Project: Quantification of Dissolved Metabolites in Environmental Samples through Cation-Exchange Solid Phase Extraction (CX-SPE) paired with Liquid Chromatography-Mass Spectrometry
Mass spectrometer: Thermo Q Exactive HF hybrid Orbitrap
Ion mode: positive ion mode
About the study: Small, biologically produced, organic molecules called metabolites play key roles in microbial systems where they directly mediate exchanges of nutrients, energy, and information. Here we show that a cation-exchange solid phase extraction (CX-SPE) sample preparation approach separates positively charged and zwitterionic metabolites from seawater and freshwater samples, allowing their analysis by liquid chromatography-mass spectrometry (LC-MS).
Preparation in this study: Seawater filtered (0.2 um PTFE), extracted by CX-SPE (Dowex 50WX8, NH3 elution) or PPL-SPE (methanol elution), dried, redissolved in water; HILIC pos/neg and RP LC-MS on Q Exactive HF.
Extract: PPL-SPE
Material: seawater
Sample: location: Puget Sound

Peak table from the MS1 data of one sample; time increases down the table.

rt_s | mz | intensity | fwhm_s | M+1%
250 | 139.988 | 3.5e4 | 231 | -
250 | 126.077 | 3.4e4 | 25 | -
250 | 252.049 | 2.8e4 | 34 | -
250 | 165.139 | 2.5e4 | 8 | -
250 | 240.142 | 2.4e4 | 63 | -
250 | 195.088 | 2.4e4 | 31 | -
250 | 382.201 | 2.3e4 | 6 | -
250 | 240.123 | 2.2e4 | 7 | -
250 | 304.176 | 1.9e4 | 12 | -
251 | 150.077 | 1.1e5 | 21 | -
251 | 223.977 | 6.7e4 | 286 | -
251 | 145.076 | 2.6e4 | 67 | -
251 | 148.112 | 2.6e4 | 151 | -
251 | 298.176 | 2.5e4 | 4 | -
251 | 200.128 | 2.3e4 | 27 | -
251 | 406.204 | 1.9e4 | 8 | -
251 | 242.284 | 1.9e4 | 11 | -
251 | 149.014 | 1.9e4 | 15 | -
252 | 243.134 | 2.5e4 | 47 | -
252 | 137.082 | 2.2e4 | 20 | -
252 | 111.081 | 2.1e4 | 5 | -
252 | 259.165 | 2.0e4 | 8 | -
252 | 355.102 | 1.9e4 | 6 | -
253 | 105.045 | 1.4e5 | 300 | -
253 | 214.126 | 2.3e4 | 22 | -
253 | 155.082 | 1.8e4 | 10 | -
254 | 227.189 | 2.0e4 | 7 | -
254 | 103.055 | 1.9e4 | 14 | -
254 | 233.915 | 1.8e4 | 17 | -
254 | 150.091 | 1.8e4 | 9 | -
254 | 492.324 | 6.0e4 | 269 | -
254 | 220.169 | 2.2e4 | 24 | -
254 | 352.321 | 2.2e4 | 9 | -
254 | 235.108 | 2.1e4 | 22 | -
255 | 117.103 | 2.6e4 | 34 | -
256 | 150.027 | 7.6e4 | 449 | -
256 | 294.134 | 2.7e4 | 108 | -
256 | 194.129 | 2.1e4 | 37 | -
256 | 131.082 | 1.9e4 | 14 | -
256 | 139.075 | 1.9e4 | 7 | -
